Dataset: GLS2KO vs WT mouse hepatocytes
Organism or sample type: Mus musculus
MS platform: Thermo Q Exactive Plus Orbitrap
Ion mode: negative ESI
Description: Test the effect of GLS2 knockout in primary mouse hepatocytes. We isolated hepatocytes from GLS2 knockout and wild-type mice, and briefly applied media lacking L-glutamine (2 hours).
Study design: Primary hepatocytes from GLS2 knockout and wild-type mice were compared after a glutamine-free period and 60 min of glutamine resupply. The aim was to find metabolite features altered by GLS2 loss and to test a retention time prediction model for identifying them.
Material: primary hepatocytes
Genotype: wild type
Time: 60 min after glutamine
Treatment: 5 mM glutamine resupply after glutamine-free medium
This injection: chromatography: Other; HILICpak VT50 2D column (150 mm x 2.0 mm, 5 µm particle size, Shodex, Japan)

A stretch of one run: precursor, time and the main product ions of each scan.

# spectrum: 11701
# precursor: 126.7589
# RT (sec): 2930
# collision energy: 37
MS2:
126.905 / 999, 127.052 / 8

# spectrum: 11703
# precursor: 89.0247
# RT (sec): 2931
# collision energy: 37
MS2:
66.809 / 121, 69.918 / 113, 70.824 / 999, 76.210 / 125, 89.025 / 826

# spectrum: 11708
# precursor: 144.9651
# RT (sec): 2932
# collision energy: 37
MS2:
57.561 / 15, 71.333 / 73, 86.624 / 14, 98.483 / 15, 104.196 / 14, 144.965 / 999

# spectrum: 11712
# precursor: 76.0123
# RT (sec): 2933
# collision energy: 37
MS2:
55.238 / 115, 57.023 / 100, 72.400 / 238, 76.013 / 999

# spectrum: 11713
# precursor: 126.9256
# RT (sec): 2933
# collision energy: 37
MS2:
126.905 / 999, 127.052 / 10

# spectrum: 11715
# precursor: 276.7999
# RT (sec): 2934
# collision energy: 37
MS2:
126.905 / 999, 276.800 / 886

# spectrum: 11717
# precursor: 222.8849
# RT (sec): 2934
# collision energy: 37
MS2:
60.147 / 89, 65.646 / 78, 73.816 / 92, 81.261 / 93, 98.949 / 947, 100.946 / 999,
175.871 / 84

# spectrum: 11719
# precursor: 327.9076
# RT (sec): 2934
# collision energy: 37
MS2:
126.905 / 999

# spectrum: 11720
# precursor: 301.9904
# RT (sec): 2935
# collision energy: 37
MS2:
100.947 / 64, 102.057 / 40, 126.906 / 999

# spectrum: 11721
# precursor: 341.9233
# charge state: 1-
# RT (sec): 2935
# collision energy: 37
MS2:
50.500 / 50, 59.318 / 49, 91.519 / 51, 98.197 / 58, 126.906 / 999

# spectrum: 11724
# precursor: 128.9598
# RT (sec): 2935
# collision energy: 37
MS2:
72.188 / 999, 76.021 / 707, 92.843 / 693, 95.719 / 629

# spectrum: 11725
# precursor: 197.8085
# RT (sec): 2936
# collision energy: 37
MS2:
119.000 / 104, 160.843 / 393, 162.840 / 999, 197.809 / 955

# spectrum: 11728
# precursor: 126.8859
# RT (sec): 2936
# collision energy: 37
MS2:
126.905 / 999, 127.049 / 6

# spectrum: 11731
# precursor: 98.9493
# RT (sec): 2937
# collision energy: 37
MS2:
82.954 / 41, 98.949 / 999

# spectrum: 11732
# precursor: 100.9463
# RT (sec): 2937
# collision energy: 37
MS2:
84.951 / 34, 100.946 / 999

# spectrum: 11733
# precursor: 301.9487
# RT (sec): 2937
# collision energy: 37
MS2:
100.947 / 101, 102.056 / 32, 126.905 / 999

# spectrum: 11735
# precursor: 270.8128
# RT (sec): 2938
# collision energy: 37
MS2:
126.905 / 999, 270.812 / 30

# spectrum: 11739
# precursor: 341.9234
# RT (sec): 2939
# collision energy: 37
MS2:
70.543 / 26, 126.905 / 999

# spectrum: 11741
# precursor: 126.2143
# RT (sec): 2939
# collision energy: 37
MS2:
52.373 / 481, 59.942 / 441, 62.908 / 476, 74.500 / 479, 126.215 / 999

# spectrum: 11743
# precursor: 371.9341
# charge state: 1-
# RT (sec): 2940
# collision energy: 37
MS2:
126.905 / 999

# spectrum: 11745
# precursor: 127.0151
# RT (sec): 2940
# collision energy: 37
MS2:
126.905 / 999

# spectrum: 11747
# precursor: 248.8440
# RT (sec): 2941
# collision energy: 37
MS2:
98.949 / 999, 126.905 / 98, 248.844 / 180

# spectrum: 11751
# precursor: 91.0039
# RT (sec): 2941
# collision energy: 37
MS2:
56.464 / 148, 71.137 / 292, 71.140 / 999, 85.581 / 146

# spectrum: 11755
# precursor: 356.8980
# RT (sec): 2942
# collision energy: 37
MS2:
126.905 / 999

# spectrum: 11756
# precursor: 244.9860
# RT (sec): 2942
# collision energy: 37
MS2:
167.911 / 45, 180.990 / 999, 193.767 / 51, 231.014 / 45, 232.765 / 48

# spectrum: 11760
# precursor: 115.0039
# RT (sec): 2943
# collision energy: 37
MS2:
50.916 / 153, 71.014 / 999, 71.872 / 540

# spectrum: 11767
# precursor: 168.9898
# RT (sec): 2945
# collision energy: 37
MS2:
101.795 / 83, 104.971 / 82, 165.130 / 94, 168.990 / 999

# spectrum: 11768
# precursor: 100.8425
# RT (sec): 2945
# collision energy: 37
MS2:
84.952 / 999

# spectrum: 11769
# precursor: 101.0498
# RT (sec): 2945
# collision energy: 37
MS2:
84.951 / 999

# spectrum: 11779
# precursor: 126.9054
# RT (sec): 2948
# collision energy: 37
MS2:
126.905 / 999

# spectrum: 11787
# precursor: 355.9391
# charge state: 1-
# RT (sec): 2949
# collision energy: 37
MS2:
126.905 / 999

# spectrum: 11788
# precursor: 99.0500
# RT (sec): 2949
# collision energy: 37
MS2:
82.954 / 999

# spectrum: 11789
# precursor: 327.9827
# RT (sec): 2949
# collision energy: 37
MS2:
126.905 / 999

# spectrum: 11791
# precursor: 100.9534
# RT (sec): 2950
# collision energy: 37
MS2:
84.951 / 999

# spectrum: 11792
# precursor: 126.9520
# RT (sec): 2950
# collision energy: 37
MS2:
126.905 / 999, 127.050 / 7

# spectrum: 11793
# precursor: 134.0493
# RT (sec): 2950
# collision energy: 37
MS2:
60.558 / 33, 74.558 / 31, 86.549 / 38, 91.579 / 33, 92.026 / 45, 92.482 / 35,
105.243 / 32, 107.037 / 261, 134.048 / 999

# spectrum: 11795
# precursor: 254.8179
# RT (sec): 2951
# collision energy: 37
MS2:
126.905 / 999, 254.818 / 111

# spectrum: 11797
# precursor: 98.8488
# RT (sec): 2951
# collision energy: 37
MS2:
82.954 / 999

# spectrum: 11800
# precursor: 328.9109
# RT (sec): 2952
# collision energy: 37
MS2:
98.949 / 128, 126.905 / 999

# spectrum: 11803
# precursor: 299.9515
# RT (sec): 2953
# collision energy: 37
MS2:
98.949 / 999, 126.905 / 91
